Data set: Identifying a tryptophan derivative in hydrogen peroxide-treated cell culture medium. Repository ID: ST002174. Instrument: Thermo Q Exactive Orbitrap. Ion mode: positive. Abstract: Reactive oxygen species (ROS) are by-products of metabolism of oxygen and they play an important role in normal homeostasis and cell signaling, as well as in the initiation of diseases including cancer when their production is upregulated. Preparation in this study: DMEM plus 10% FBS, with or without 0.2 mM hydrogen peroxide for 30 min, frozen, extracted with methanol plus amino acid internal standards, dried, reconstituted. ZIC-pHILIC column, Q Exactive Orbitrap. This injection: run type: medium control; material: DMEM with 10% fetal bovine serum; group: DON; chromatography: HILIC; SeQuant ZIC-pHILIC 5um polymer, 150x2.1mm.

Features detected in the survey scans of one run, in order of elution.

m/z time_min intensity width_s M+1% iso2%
148.170 11.27 7.8e5 7 - -
130.965 11.27 6.0e5 8 - -
126.022 11.29 2.8e6 9 - -
131.020 11.29 1.8e6 6 - -
267.096 11.29 5.2e5 12 - -
131.020 11.32 7.3e5 7 - -
184.027 11.35 1.4e6 6 - -
148.061 11.40 5.8e7 10 4 4
149.057 11.40 4.8e7 10 4 1
154.074 11.40 1.6e7 10 - -
84.045 11.40 4.7e6 12 3 -
90.055 11.40 1.9e6 10 - -
102.055 11.40 1.9e6 10 3 3
89.055 11.40 1.6e6 10 - -
136.063 11.40 1.6e6 9 - -
103.052 11.40 1.4e6 20 4 -
183.936 11.40 1.2e6 6 - -
148.027 11.43 5.2e5 10 - -
146.980 11.43 5.1e5 34 - -
184.073 11.50 6.0e8 17 6 1
367.138 11.50 3.6e7 12 9 1
125.000 11.50 2.2e6 17 - -
86.097 11.50 1.7e6 17 - -
185.070 11.50 1.4e6 17 - -
262.050 11.52 2.1e7 21 4 3
427.105 11.52 5.1e6 12 10 3
389.120 11.52 1.1e6 14 12 -
395.160 11.52 9.0e5 23 13 -
98.985 11.52 7.1e5 14 - -
118.086 11.54 6.1e5 11 - -
206.055 11.56 4.4e6 21 - -
104.071 11.56 1.7e6 14 4 -
263.049 11.56 7.0e5 21 - -
284.031 11.58 5.3e5 23 - -
146.980 11.63 6.1e5 18 - -
139.055 11.68 4.9e6 10 - -
134.045 11.68 1.8e6 10 3 3
135.042 11.68 1.2e6 10 4 -
399.128 11.70 7.8e5 11 14 -
76.040 11.75 1.5e7 12 2 -
216.062 11.75 8.0e6 12 4 1
79.044 11.75 2.1e6 12 - -
184.119 11.75 1.7e6 23 - -
77.037 11.75 1.2e6 12 3 3
301.126 11.75 5.8e5 10 8 -
212.094 11.77 1.3e7 60 - -
184.028 11.77 1.4e6 11 - -
238.044 11.77 1.3e6 10 4 -
157.080 11.77 5.3e5 9 9 -
118.061 11.80 4.8e7 12 3 -
119.058 11.80 5.0e6 12 2 -
110.071 11.84 1.6e6 57 - -
118.037 11.84 5.1e5 5 - -
106.050 11.87 1.9e7 13 3 -
110.057 11.87 6.2e6 13 - -
107.047 11.87 2.5e6 13 2 4
83.061 11.87 1.2e6 40 - -
88.040 11.87 1.1e6 13 2 -
212.043 11.95 2.1e6 9 3 -
176.103 11.95 1.1e6 11 5 -
157.080 12.02 5.8e5 56 - -
399.144 12.04 5.3e5 21 9 15
365.104 12.11 8.9e5 17 - -
258.109 12.23 2.6e6 8 6 -
192.032 12.23 2.2e6 18 4 3
196.039 12.23 1.0e6 15 2 2
120.066 12.23 6.4e5 64 - -
241.030 12.55 7.2e5 14 5 7
245.038 12.60 6.2e5 12 2 6
106.087 12.64 2.6e6 26 3 -
335.073 12.69 7.9e5 11 7 2
309.165 12.71 7.8e5 14 10 -
310.112 12.92 5.5e5 11 9 7
234.076 13.08 1.2e6 62 5 3
203.052 13.13 4.6e6 17 5 1
584.088 13.13 7.2e5 13 18 6
244.078 13.13 5.8e5 16 6 -
74.097 13.25 3.1e6 36 5 -
337.171 13.44 8.6e6 13 12 1
347.179 13.44 4.4e6 13 5 1
144.982 13.46 2.6e6 767 - -
146.980 13.46 1.1e6 746 - -
309.165 13.48 4.4e6 13 12 1
295.149 13.48 7.8e5 15 10 -
104.126 13.48 6.6e5 11 9 -
104.088 13.51 8.7e5 8 - -
317.179 13.53 7.7e5 13 7 -
427.094 13.55 5.1e5 16 - -
104.126 13.57 1.6e6 7 4 -
104.088 13.57 1.3e6 5 - -
104.088 13.62 1.1e6 8 10 -
104.088 13.64 1.8e6 6 6 -
104.107 13.68 1.3e8 25 6 -
104.088 13.79 1.5e6 9 5 -
104.127 13.85 8.2e5 9 6 -
104.126 13.92 6.6e5 4 - -
213.098 14.16 7.7e5 57 - -
307.581 14.19 1.3e6 14 2 14
308.080 14.19 8.7e5 12 2 -
307.082 14.19 6.6e5 14 - -
104.071 14.26 6.4e5 38 - -
133.028 14.62 2.2e6 11 - -
248.021 14.62 1.1e6 12 - -
104.107 14.73 1.4e7 23 0 -
105.111 14.73 7.7e5 21 2 -
165.088 14.98 9.2e5 83 - -
156.076 15.03 1.0e6 90 4 -
171.112 15.03 6.3e5 155 - -
104.071 15.05 6.5e5 247 - -
234.076 15.77 6.0e5 148 - -
90.092 15.77 5.1e5 47 3 -
100.112 16.27 8.8e5 50 5 -
133.097 17.38 5.0e6 33 5 2
116.071 17.38 3.8e6 33 5 -
115.087 17.38 9.0e5 33 3 -
161.128 18.01 1.8e6 25 6 -
246.181 18.12 1.9e6 22 9 -
164.067 18.40 5.9e5 559 - -
137.071 18.59 6.3e5 32 - -
169.094 18.93 1.6e6 27 4 -
358.199 18.95 9.5e5 23 11 3
147.112 18.97 3.0e7 25 7 -
130.086 18.97 1.0e7 25 6 -
84.081 18.97 2.6e6 25 5 -
137.103 19.00 2.1e6 25 - -
191.102 19.00 7.0e5 23 5 -
155.127 19.02 7.7e6 25 0 -
90.095 19.06 9.7e5 27 - -
123.040 19.86 1.2e6 560 - -
175.118 19.99 5.5e7 34 7 -
176.116 20.05 7.2e5 32 5 -
185.127 20.07 3.8e7 34 0 -
184.124 20.07 1.6e6 33 - -
175.160 20.07 5.7e5 6 7 -
139.018 20.36 1.2e6 563 3 -
97.992 20.42 6.8e5 559 - -
143.039 23.33 5.9e5 218 - -
234.076 23.47 9.2e5 202 - -
128.927 24.26 1.5e6 11 - -
128.927 24.36 2.3e6 12 - -
128.928 24.40 1.2e6 10 - -
621.855 24.40 1.2e6 36 - -
303.523 24.43 5.4e5 10 - -
128.926 24.50 2.7e6 10 - -
130.957 24.50 1.6e6 48 - -
663.846 24.50 1.3e6 38 - -
234.851 24.50 5.8e5 40 - -
358.917 24.53 4.7e6 43 5 -
946.793 24.53 1.3e6 31 - -
297.920 24.53 6.5e5 41 - -
236.921 24.53 6.2e5 42 - -
168.946 24.57 5.0e7 48 1 1
212.935 24.57 5.7e6 43 - -
252.928 24.57 4.3e6 42 - -
106.972 24.57 3.4e6 45 - -
274.935 24.57 3.2e6 47 - -
442.900 24.57 2.9e6 40 - -
968.774 24.57 1.9e6 28 18 -
105.043 24.57 1.7e6 28 - -
789.819 24.57 1.2e6 31 18 -
358.891 24.57 9.5e5 35 - -
169.980 24.57 7.3e5 39 - -
275.913 24.57 7.2e5 40 - -
957.783 24.57 6.2e5 28 17 -
341.884 24.57 5.6e5 40 - -
720.774 24.57 5.6e5 31 - -
759.321 24.57 4.9e5 31 - -
486.863 24.60 7.1e6 38 6 4
486.838 24.60 3.7e6 35 5 -
128.980 24.60 3.1e6 23 - -
508.845 24.60 2.5e6 36 6 3
862.810 24.60 1.6e6 31 12 -
747.828 24.60 1.4e6 31 14 -
811.801 24.60 9.3e5 31 - -
915.793 24.60 7.4e5 29 16 -
234.981 24.60 5.7e5 23 - -
168.985 24.60 5.3e5 17 - -
665.819 24.60 4.9e5 31 - -
296.917 24.64 2.2e7 43 - -
380.899 24.64 1.5e7 40 4 2
526.882 24.64 1.2e7 39 7 4
464.882 24.64 9.1e6 38 6 3
716.828 24.64 6.0e6 33 9 4
610.864 24.64 5.5e6 38 8 5
694.846 24.64 4.8e6 35 9 6
884.792 24.64 2.9e6 31 15 6
674.837 24.64 1.8e6 36 10 -
530.827 24.64 1.7e6 35 7 -
758.819 24.64 1.7e6 33 17 -
842.801 24.64 1.5e6 33 16 -
822.792 24.64 1.3e6 31 - -
636.791 24.64 1.1e6 31 12 -
853.792 24.64 1.0e6 28 14 -
895.783 24.64 9.7e5 27 17 -
831.810 24.64 9.0e5 33 16 -
937.774 24.64 7.2e5 28 16 -
234.853 24.64 5.7e5 16 - -
276.914 24.64 4.9e5 39 - -
128.953 24.67 2.6e8 48 1 -
234.917 24.67 6.4e7 43 2 -
274.909 24.67 3.8e7 42 - -
318.899 24.67 2.2e7 42 3 2
340.881 24.67 1.9e7 39 - -
402.881 24.67 1.1e7 39 - -
380.873 24.67 1.1e7 38 - -
548.864 24.67 8.7e6 38 7 4
446.845 24.67 7.5e6 36 4 2
632.846 24.67 7.3e6 36 8 3
424.863 24.67 5.9e6 38 4 2
208.938 24.67 5.0e6 43 - -
570.846 24.67 4.7e6 35 8 -
800.810 24.67 4.4e6 31 11 4
654.828 24.67 3.2e6 31 - -
552.809 24.67 3.2e6 33 - -
778.828 24.67 3.1e6 31 11 -
592.828 24.67 1.9e6 31 7 3
314.902 24.67 1.8e6 38 3 -
738.810 24.67 1.8e6 31 13 5
705.837 24.67 1.5e6 33 - -
676.810 24.67 1.5e6 33 - -
614.809 24.67 1.4e6 31 - -
685.828 24.67 1.3e6 31 14 -
727.819 24.67 1.2e6 31 21 -
769.810 24.67 1.2e6 31 - -
926.783 24.67 1.2e6 31 - -
643.837 24.67 1.1e6 33 - -
658.773 24.67 1.1e6 31 10 -
906.774 24.67 1.1e6 29 13 -
698.792 24.67 1.1e6 31 - -
420.866 24.67 1.0e6 33 - -
592.802 24.67 1.0e6 33 - -
590.855 24.67 9.7e5 36 - -
601.846 24.67 8.6e5 36 12 -
696.819 24.67 6.9e5 33 13 -
354.894 24.67 6.8e5 38 - -
579.864 24.67 6.6e5 41 - -
612.837 24.67 6.4e5 34 11 -
760.792 24.67 6.1e5 31 - -
782.774 24.67 6.1e5 25 - -
780.801 24.67 5.8e5 29 - -
804.756 24.67 5.6e5 28 10 -
864.783 24.67 5.4e5 28 16 -
559.855 24.67 5.4e5 38 - -
581.837 24.67 4.9e5 33 - -
873.801 24.71 1.1e6 31 17 -
129.033 24.71 9.7e5 31 - -
168.906 24.71 5.3e5 10 - -
623.828 24.71 5.0e5 32 8 -
128.980 24.74 2.8e6 24 - -
128.928 24.84 9.1e5 10 - -
128.927 24.87 2.5e6 16 - -
128.980 24.96 1.8e6 12 2 -
234.076 25.10 9.0e5 34 7 5
128.980 25.10 7.0e5 13 - -
144.927 25.39 2.4e6 14 1 6
78.956 25.56 1.8e6 34 - -
160.901 25.61 5.5e6 27 1 14
250.050 25.61 1.9e6 46 5 1
216.867 25.61 6.3e5 22 - -
176.875 25.63 1.3e7 19 - -
94.930 25.63 1.2e7 22 - -
96.928 25.63 2.0e6 22 - -
178.873 25.70 2.8e6 19 1 -
276.831 25.72 6.2e5 18 2 -
123.040 26.38 7.9e5 45 8 -
